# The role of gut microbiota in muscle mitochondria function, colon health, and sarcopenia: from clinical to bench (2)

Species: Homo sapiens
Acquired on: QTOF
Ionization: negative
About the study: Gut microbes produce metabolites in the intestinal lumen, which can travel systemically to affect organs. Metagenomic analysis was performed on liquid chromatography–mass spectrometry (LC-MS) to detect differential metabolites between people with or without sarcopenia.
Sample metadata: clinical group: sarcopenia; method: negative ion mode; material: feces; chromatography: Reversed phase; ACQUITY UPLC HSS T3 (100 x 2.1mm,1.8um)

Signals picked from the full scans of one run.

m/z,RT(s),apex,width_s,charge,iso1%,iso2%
391.285,447,1.2e5,4,1,16,2
427.261,447,3.5e4,3,1,17,24
783.576,447,3.3e4,3,1,43,7
454.280,447,6.8e3,3,1,24,-
476.262,447,2.9e3,3,1,25,-
552.125,452,2.0e3,4,1,25,96
391.285,453,1.2e5,3,1,17,-
427.262,453,4.1e4,3,1,16,21
783.576,453,2.7e4,2,1,42,7
476.262,453,2.1e3,4,-,-,-
61.989,454,9.4e3,5,-,-,-
437.239,455,8.3e3,3,1,18,-
374.243,455,2.1e3,3,1,19,-
410.220,455,1.7e3,3,1,33,39
171.139,456,1.5e3,17,-,-,-
239.128,456,1.4e3,3,-,-,-
389.270,459,1.8e5,5,1,17,-
449.290,459,7.1e3,5,-,-,-
424.246,459,6.6e3,3,-,-,-
779.547,459,2.9e5,3,1,47,11
489.194,459,4.4e4,2,1,27,6
425.246,459,1.5e4,4,1,19,25
801.526,459,6.4e3,3,1,45,13
115.921,459,2.5e3,5,-,-,-
495.330,459,1.9e3,7,1,32,-
474.246,460,3.7e3,5,-,-,-
450.293,460,1.7e3,5,-,-,-
157.123,462,4.2e3,3,1,9,-
435.310,463,1.8e3,3,-,-,-
473.217,464,2.8e3,3,1,24,-
436.335,465,2.2e3,3,-,-,-
775.513,467,5.9e3,2,1,45,20
447.310,467,1.6e3,6,-,-,-
387.254,468,5.9e4,3,1,18,-
423.229,468,5.3e3,3,1,24,29
438.261,468,1.5e3,4,1,28,-
313.237,470,1.7e3,3,1,21,-
389.269,472,1.9e4,3,1,20,-
425.245,472,3.8e3,3,1,23,24
452.264,472,2.8e3,3,1,23,-
171.139,472,2.4e3,21,-,-,-
217.003,474,3.0e3,35,1,11,-
229.181,474,4.0e3,25,1,16,-
495.325,479,1.9e3,4,1,32,33
519.367,479,1.8e3,3,1,38,-
438.262,480,1.7e4,5,1,17,3
501.320,480,1.5e3,22,-,-,-
391.284,480,1.7e3,4,1,23,-
451.304,481,1.6e3,4,1,31,-
481.352,484,2.2e3,3,1,28,-
263.165,484,1.4e3,3,-,-,-
209.949,485,3.5e3,26,-,-,-
391.284,486,1.8e3,3,1,28,-
451.305,487,1.4e3,4,1,26,-
315.253,488,2.1e3,3,1,22,-
438.262,489,3.1e4,3,1,16,3
243.899,492,3.4e3,26,-,-,-
243.196,492,2.5e3,15,1,15,-
185.154,493,1.8e3,17,-,-,-
357.170,494,1.2e4,3,1,18,3
455.246,495,1.8e3,7,1,28,-
476.262,496,3.4e3,5,1,29,-
783.578,497,3.5e5,3,1,53,10
391.285,497,1.5e5,5,1,16,2
427.262,497,1.1e5,4,1,17,23
491.210,497,8.6e4,3,1,27,5
454.280,497,2.8e4,4,1,22,3
805.557,497,7.3e3,3,1,42,11
61.989,498,1.6e4,6,-,-,-
161.914,498,1.7e3,8,-,-,-
434.267,498,1.4e4,3,1,18,-
115.921,499,3.3e3,8,-,-,-
781.560,499,1.6e4,3,1,40,-
489.194,500,6.3e3,2,1,37,-
536.261,500,3.4e4,2,1,47,12
425.245,500,1.5e4,3,1,21,-
452.264,500,9.7e3,3,1,21,-
779.543,500,2.1e3,3,1,47,-
436.337,501,1.5e5,4,1,39,6
499.332,501,6.4e4,3,1,38,6
389.269,501,2.3e4,4,1,20,-
873.679,501,1.9e4,3,-,-,-
874.683,501,1.8e4,2,1,34,8
472.312,501,2.9e3,3,-,-,-
171.139,501,1.7e3,4,-,-,-
473.316,501,1.5e3,4,-,-,-
550.329,501,2.2e3,3,1,44,-
521.313,501,2.1e3,4,1,38,18
199.804,502,2.1e3,54,-,-,-
195.811,503,3.6e3,56,-,-,-
160.842,503,1.9e3,56,-,-,-
531.367,505,1.7e3,3,1,29,-
217.003,506,2.2e3,43,-,-,-
185.154,506,1.9e3,16,-,-,-
118.920,507,3.2e3,111,-,-,-
422.267,508,2.8e3,3,1,22,-
243.196,509,2.5e3,19,1,15,-
219.977,511,2.0e3,40,-,-,-
209.949,514,2.6e3,37,-,-,-
564.400,514,2.0e3,3,1,31,-
